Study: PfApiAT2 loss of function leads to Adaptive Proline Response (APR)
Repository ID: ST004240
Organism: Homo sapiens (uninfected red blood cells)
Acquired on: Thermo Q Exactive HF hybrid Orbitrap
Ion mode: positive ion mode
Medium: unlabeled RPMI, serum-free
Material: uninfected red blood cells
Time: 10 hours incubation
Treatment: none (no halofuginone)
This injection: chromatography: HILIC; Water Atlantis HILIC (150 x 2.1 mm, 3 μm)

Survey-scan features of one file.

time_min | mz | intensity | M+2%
14.14 | 798.575 | 3.4e5 | -
14.14 | 756.448 | 3.4e5 | -
14.14 | 658.522 | 2.3e5 | -
14.14 | 795.576 | 2.3e5 | -
14.14 | 795.158 | 2.2e5 | -
14.14 | 757.248 | 1.6e6 | -
14.14 | 757.399 | 1.3e6 | -
14.14 | 757.098 | 8.3e5 | -
14.14 | 658.784 | 2.2e5 | -
14.14 | 758.847 | 2.0e5 | -
14.15 | 797.051 | 1.5e6 | -
14.15 | 797.157 | 1.4e6 | -
14.15 | 757.499 | 9.0e5 | -
14.15 | 796.839 | 6.5e5 | -
14.15 | 797.420 | 4.8e5 | -
14.15 | 760.198 | 2.2e5 | -
14.15 | 796.946 | 1.2e6 | -
14.15 | 757.148 | 1.2e6 | -
14.15 | 688.501 | 6.0e5 | -
14.15 | 688.638 | 5.4e5 | -
14.15 | 756.547 | 3.9e5 | -
14.15 | 718.233 | 2.4e5 | -
14.16 | 796.998 | 1.5e6 | -
14.16 | 797.315 | 1.1e6 | -
14.16 | 798.368 | 3.1e5 | -
14.16 | 759.349 | 2.7e5 | -
14.16 | 753.597 | 2.1e5 | -
14.16 | 794.680 | 2.1e5 | -
14.16 | 688.683 | 4.8e5 | -
14.16 | 688.728 | 4.3e5 | -
14.16 | 798.207 | 4.1e5 | -
14.16 | 720.476 | 3.4e5 | -
14.16 | 720.999 | 3.0e5 | -
14.16 | 756.301 | 2.8e5 | -
14.16 | 755.447 | 2.1e5 | -
14.16 | 688.818 | 2.1e5 | -
14.17 | 757.198 | 1.3e6 | -
14.17 | 757.449 | 1.2e6 | -
14.17 | 721.238 | 1.1e6 | -
14.17 | 722.189 | 3.5e5 | -
14.17 | 658.741 | 3.4e5 | -
14.17 | 688.363 | 2.9e5 | -
14.17 | 757.699 | 2.4e5 | -
14.17 | 723.474 | 2.1e5 | -
14.17 | 687.864 | 2.1e5 | -
14.17 | 756.598 | 3.7e5 | -
14.17 | 759.145 | 2.9e5 | -
14.17 | 721.333 | 9.0e5 | -
14.17 | 688.591 | 6.4e5 | -
14.17 | 757.649 | 4.2e5 | -
14.17 | 758.248 | 3.8e5 | -
14.17 | 760.696 | 2.1e5 | -
14.18 | 797.104 | 1.5e6 | 17
14.18 | 757.549 | 6.5e5 | -
14.18 | 798.261 | 5.8e5 | -
14.18 | 722.475 | 2.8e5 | -
14.18 | 723.142 | 2.4e5 | -
14.18 | 796.050 | 2.3e5 | -
14.18 | 754.596 | 2.0e5 | -
14.18 | 757.299 | 1.4e6 | -
14.18 | 721.285 | 1.1e6 | -
14.18 | 719.330 | 2.4e5 | -
14.18 | 759.994 | 2.0e5 | -
14.19 | 658.610 | 4.8e5 | -
14.19 | 758.399 | 4.1e5 | -
14.19 | 796.419 | 3.3e5 | -
14.19 | 723.236 | 2.2e5 | -
14.19 | 794.779 | 2.1e5 | -
14.19 | 794.893 | 2.0e5 | -
14.19 | 757.349 | 1.4e6 | -
14.19 | 721.572 | 5.4e5 | -
14.19 | 794.264 | 3.4e5 | -
14.19 | 796.263 | 3.1e5 | -
14.19 | 722.428 | 2.8e5 | -
14.19 | 688.319 | 2.7e5 | -
14.19 | 799.261 | 2.7e5 | -
14.19 | 760.545 | 2.6e5 | -
14.19 | 795.417 | 2.4e5 | -
14.20 | 721.142 | 9.0e5 | -
14.20 | 797.262 | 1.2e6 | -
14.20 | 798.210 | 4.4e5 | -
14.20 | 721.620 | 3.6e5 | -
14.20 | 758.449 | 3.6e5 | -
14.20 | 759.398 | 3.5e5 | -
14.20 | 794.001 | 3.1e5 | -
14.20 | 758.149 | 2.8e5 | -
14.20 | 796.211 | 2.7e5 | -
14.20 | 723.380 | 2.6e5 | -
14.21 | 757.550 | 8.4e5 | -
14.21 | 798.314 | 3.2e5 | -
14.21 | 796.315 | 3.1e5 | -
14.21 | 755.098 | 2.5e5 | -
14.21 | 799.155 | 2.4e5 | -
14.21 | 796.156 | 1.9e5 | -
14.21 | 721.190 | 1.1e6 | -
14.21 | 721.476 | 6.7e5 | -
14.21 | 797.420 | 4.6e5 | -
14.21 | 688.591 | 3.8e5 | -
14.21 | 756.496 | 2.8e5 | -
14.21 | 798.686 | 2.0e5 | -
